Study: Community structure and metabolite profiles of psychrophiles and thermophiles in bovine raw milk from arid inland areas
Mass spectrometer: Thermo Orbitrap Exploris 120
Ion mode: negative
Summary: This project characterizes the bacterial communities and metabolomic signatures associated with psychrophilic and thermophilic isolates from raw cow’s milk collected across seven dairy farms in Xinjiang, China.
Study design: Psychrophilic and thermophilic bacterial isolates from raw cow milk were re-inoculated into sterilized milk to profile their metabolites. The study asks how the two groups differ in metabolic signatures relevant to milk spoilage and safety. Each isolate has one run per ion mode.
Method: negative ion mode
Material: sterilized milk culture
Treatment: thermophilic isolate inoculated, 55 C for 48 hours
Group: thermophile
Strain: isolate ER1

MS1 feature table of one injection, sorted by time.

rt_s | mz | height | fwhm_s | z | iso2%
39 | 368.9184 | 2.4e4 | 3 | - | -
39 | 195.9130 | 2.4e4 | 4 | - | -
39 | 180.9126 | 2.1e4 | 4 | - | -
39 | 312.9374 | 1.9e4 | 4 | - | -
39 | 271.8969 | 1.8e4 | 9 | - | -
39 | 186.9297 | 1.7e4 | 3 | - | -
39 | 199.8511 | 1.6e4 | 3 | - | -
39 | 238.8914 | 1.5e4 | 3 | - | -
39 | 366.9173 | 1.4e4 | 3 | - | -
39 | 468.8920 | 1.4e4 | 5 | - | -
39 | 426.8815 | 1.2e4 | 2 | - | -
40 | 294.8313 | 1.5e5 | 2 | 1 | 11
40 | 395.8054 | 1.3e5 | 2 | - | -
40 | 392.8066 | 1.3e5 | 2 | 1 | 61
40 | 338.7951 | 1.2e5 | 3 | - | -
40 | 316.8903 | 1.1e5 | 3 | 1 | 11
40 | 334.7974 | 9.5e4 | 3 | - | -
40 | 339.7963 | 8.2e4 | 3 | - | -
40 | 317.8283 | 7.8e4 | 2 | - | -
40 | 348.9026 | 5.8e4 | 2 | - | -
40 | 376.8575 | 4.7e4 | 3 | 1 | 29
40 | 254.9112 | 4.0e4 | 2 | - | -
40 | 399.8035 | 3.1e4 | 2 | - | -
40 | 336.8587 | 2.7e4 | 2 | - | -
40 | 197.8856 | 2.7e4 | 2 | - | -
40 | 271.9250 | 2.1e4 | 2 | - | -
40 | 175.9372 | 2.1e4 | 1 | - | -
40 | 292.8370 | 2.0e4 | 2 | - | -
40 | 315.9365 | 1.7e4 | 5 | - | -
40 | 164.9476 | 1.7e4 | 3 | - | -
40 | 452.8768 | 1.7e4 | 2 | - | -
40 | 378.7932 | 1.6e4 | 1 | - | -
40 | 300.8620 | 1.5e4 | 3 | - | -
40 | 362.9198 | 1.5e4 | 3 | - | -
40 | 354.9966 | 1.3e4 | 3 | - | -
40 | 255.9683 | 1.3e4 | 6 | - | -
40 | 317.9367 | 1.2e4 | 3 | - | -
40 | 140.9665 | 1.1e4 | 2 | - | -
40 | 270.9255 | 1.8e5 | 2 | - | -
40 | 179.8827 | 1.7e5 | 2 | - | -
40 | 396.8043 | 1.6e5 | 2 | - | -
40 | 397.8051 | 1.1e5 | 2 | - | -
40 | 354.0613 | 1.1e5 | 2 | 1 | -
40 | 320.8279 | 1.0e5 | 2 | - | -
40 | 216.9095 | 9.3e4 | 2 | - | -
40 | 259.8396 | 9.1e4 | 1 | - | -
40 | 400.8073 | 8.4e4 | 2 | - | -
40 | 318.8272 | 7.9e4 | 2 | - | -
40 | 182.9972 | 7.3e4 | 2 | - | -
40 | 314.8293 | 6.8e4 | 2 | - | -
40 | 414.9238 | 6.1e4 | 4 | - | -
40 | 330.8418 | 5.8e4 | 2 | - | -
40 | 319.8283 | 5.2e4 | 2 | - | -
40 | 394.8679 | 5.1e4 | 2 | 1 | -
40 | 152.9865 | 4.6e4 | 2 | - | -
40 | 253.9145 | 4.3e4 | 2 | - | -
40 | 322.8304 | 4.1e4 | 2 | - | -
40 | 316.8271 | 4.0e4 | 2 | - | -
40 | 218.9444 | 4.0e4 | 2 | - | -
40 | 196.9231 | 3.9e4 | 1 | - | -
40 | 395.9140 | 3.3e4 | 5 | - | -
40 | 180.8829 | 2.7e4 | 1 | - | -
40 | 330.8924 | 2.7e4 | 2 | - | -
40 | 410.9233 | 2.6e4 | 3 | - | -
40 | 392.9127 | 2.5e4 | 5 | - | -
40 | 318.9359 | 2.4e4 | 5 | - | -
40 | 154.9657 | 2.3e4 | 3 | - | -
40 | 195.8598 | 2.2e4 | 2 | - | -
40 | 176.9337 | 2.0e4 | 2 | - | -
40 | 248.9002 | 2.0e4 | 4 | - | -
40 | 272.9216 | 1.9e4 | 2 | - | -
40 | 335.8374 | 1.8e4 | 2 | - | -
40 | 365.9186 | 1.8e4 | 4 | - | -
40 | 450.7911 | 1.7e4 | 2 | - | -
40 | 205.0354 | 1.7e4 | 4 | - | -
40 | 333.8053 | 1.6e4 | 2 | - | -
40 | 380.7943 | 1.6e4 | 1 | - | -
40 | 352.8237 | 1.5e4 | 2 | - | -
40 | 210.9918 | 1.4e4 | 1 | - | -
40 | 262.9025 | 1.4e4 | 2 | - | -
40 | 343.0671 | 1.3e4 | 5 | - | -
40 | 158.0096 | 1.2e4 | 10 | - | -
40 | 164.9350 | 1.2e4 | 3 | - | -
40 | 330.8065 | 1.1e4 | 2 | - | -
40 | 393.8709 | 1.1e4 | 3 | - | -
40 | 305.0452 | 1.0e4 | 2 | - | -
40 | 312.8564 | 1.1e5 | 2 | - | -
40 | 310.8550 | 9.6e4 | 3 | - | -
40 | 170.9429 | 8.2e4 | 2 | - | -
40 | 300.9660 | 7.7e4 | 4 | 1 | -
40 | 194.9970 | 7.5e4 | 2 | - | -
40 | 372.8081 | 5.8e4 | 2 | 1 | 18
40 | 311.8563 | 5.3e4 | 3 | - | -
40 | 308.8553 | 5.2e4 | 2 | - | -
40 | 393.9136 | 4.7e4 | 5 | - | -
40 | 314.8575 | 4.7e4 | 3 | - | -
40 | 133.0144 | 3.5e4 | 5 | - | -
40 | 191.0198 | 3.4e4 | 3 | - | -
40 | 413.9244 | 3.4e4 | 5 | - | -
40 | 278.8801 | 2.8e4 | 3 | - | -
40 | 315.8940 | 2.5e4 | 3 | - | -
40 | 200.9864 | 1.5e4 | 3 | - | -
40 | 167.0023 | 1.5e4 | 2 | - | -
40 | 382.9602 | 1.3e4 | 3 | - | -
40 | 223.0282 | 1.3e4 | 2 | - | -
40 | 126.0309 | 1.2e4 | 3 | - | -
40 | 180.9813 | 1.2e4 | 1 | - | -
40 | 239.0232 | 1.1e4 | 3 | - | -
41 | 192.8943 | 1.2e5 | 2 | - | -
41 | 184.9585 | 1.1e5 | 2 | - | -
41 | 309.8562 | 9.0e4 | 3 | - | -
41 | 306.8572 | 7.3e4 | 3 | - | -
41 | 356.0192 | 3.0e4 | 3 | - | -
41 | 209.0130 | 2.9e4 | 2 | - | -
41 | 232.0464 | 2.8e4 | 4 | - | -
41 | 392.8347 | 1.8e4 | 3 | - | -
41 | 454.8349 | 1.5e4 | 3 | - | -
41 | 290.9817 | 1.4e4 | 3 | - | -
41 | 314.9355 | 1.1e4 | 4 | - | -
41 | 368.8823 | 1.1e4 | 2 | - | -
41 | 214.9690 | 1.1e4 | 2 | - | -
41 | 343.7981 | 1.1e4 | 4 | - | -
41 | 375.8608 | 1.1e4 | 2 | - | -
41 | 390.8329 | 5.0e4 | 3 | - | -
41 | 412.9232 | 4.2e4 | 5 | - | -
41 | 388.8321 | 3.6e4 | 3 | - | -
41 | 439.0556 | 3.6e4 | 2 | - | -
41 | 408.9251 | 3.5e4 | 5 | - | -
41 | 373.0072 | 3.2e4 | 3 | - | -
41 | 214.9494 | 2.9e4 | 13 | - | -
41 | 387.8334 | 2.8e4 | 3 | - | -
41 | 384.8344 | 2.6e4 | 3 | - | -
41 | 195.9147 | 2.0e4 | 3 | - | -
41 | 386.8327 | 2.0e4 | 2 | - | -
41 | 320.9900 | 1.7e4 | 3 | - | -
41 | 389.8332 | 1.7e4 | 3 | - | -
41 | 170.9771 | 1.6e4 | 2 | - | -
41 | 486.9029 | 1.5e4 | 4 | - | -
41 | 218.8525 | 1.4e4 | 3 | - | -
41 | 491.9018 | 1.3e4 | 4 | - | -
41 | 362.8814 | 1.3e4 | 3 | - | -
41 | 182.9428 | 1.3e4 | 3 | - | -
41 | 210.9722 | 1.2e4 | 4 | - | -
41 | 225.0079 | 1.1e4 | 2 | - | -
41 | 101.0245 | 9.2e4 | 1 | - | -
41 | 492.9013 | 3.1e4 | 2 | - | -
41 | 375.0057 | 3.0e4 | 1 | - | -
41 | 171.9107 | 2.6e4 | 4 | - | -
41 | 316.9352 | 2.0e4 | 4 | - | -
41 | 352.8571 | 2.0e4 | 4 | - | -
41 | 490.9009 | 1.9e4 | 2 | - | -
41 | 471.8912 | 1.7e4 | 5 | - | -
41 | 198.9740 | 1.6e4 | 2 | - | -
41 | 489.9022 | 1.6e4 | 2 | - | -
41 | 254.8839 | 1.4e4 | 6 | - | -
41 | 295.0300 | 1.3e4 | 4 | - | -
41 | 288.9499 | 3.5e4 | 4 | - | -
41 | 275.8885 | 3.0e4 | 26 | - | -
41 | 145.0143 | 2.2e4 | 5 | - | -
41 | 256.8805 | 1.6e4 | 3 | - | -
42 | 218.9634 | 8.7e4 | 2 | - | -
42 | 318.8483 | 7.3e4 | 3 | - | -
42 | 154.9475 | 5.7e4 | 2 | - | -
42 | 316.8475 | 5.1e4 | 3 | - | -
42 | 315.8486 | 5.0e4 | 2 | - | -
42 | 424.9881 | 4.1e4 | 1 | - | -
42 | 348.0120 | 3.3e4 | 2 | - | -
42 | 288.9372 | 2.9e4 | 2 | - | -
42 | 317.8484 | 2.6e4 | 3 | - | -
42 | 428.8379 | 2.5e4 | 2 | - | -
42 | 320.8507 | 2.3e4 | 3 | - | -
42 | 474.8906 | 2.3e4 | 9 | - | -
42 | 472.8898 | 1.9e4 | 2 | - | -
42 | 220.9397 | 1.3e4 | 11 | - | -
42 | 226.9661 | 1.1e4 | 1 | - | -
42 | 256.8660 | 1.1e4 | 11 | - | -
42 | 114.0198 | 1.1e4 | 8 | - | -
43 | 177.9032 | 1.8e5 | 2 | - | -
43 | 215.8770 | 1.4e5 | 1 | - | -
43 | 197.0224 | 9.0e4 | 2 | - | -
43 | 215.0329 | 8.7e4 | 1 | - | -
43 | 153.0195 | 8.1e4 | 1 | - | -
43 | 214.8800 | 7.0e4 | 1 | - | -
43 | 394.9122 | 6.1e4 | 5 | - | -
43 | 188.0565 | 3.5e4 | 2 | - | -
43 | 169.8315 | 2.9e4 | 2 | - | -
43 | 111.0089 | 2.2e4 | 6 | - | -
43 | 126.0310 | 1.6e4 | 2 | - | -
43 | 462.1021 | 1.3e4 | 2 | - | -
43 | 166.0511 | 1.2e4 | 6 | - | -
43 | 281.0880 | 1.8e5 | 1 | - | -
43 | 232.8012 | 1.8e5 | 1 | - | -
43 | 329.9228 | 1.7e5 | 1 | - | -
43 | 231.8029 | 1.7e5 | 1 | - | -
43 | 233.8003 | 1.7e5 | 1 | - | -
43 | 254.9386 | 1.6e5 | 1 | - | -
43 | 228.8039 | 1.6e5 | 1 | - | -
43 | 447.0913 | 1.4e5 | 1 | - | -
43 | 234.9311 | 1.3e5 | 2 | - | -
43 | 312.8564 | 1.2e5 | 1 | - | -
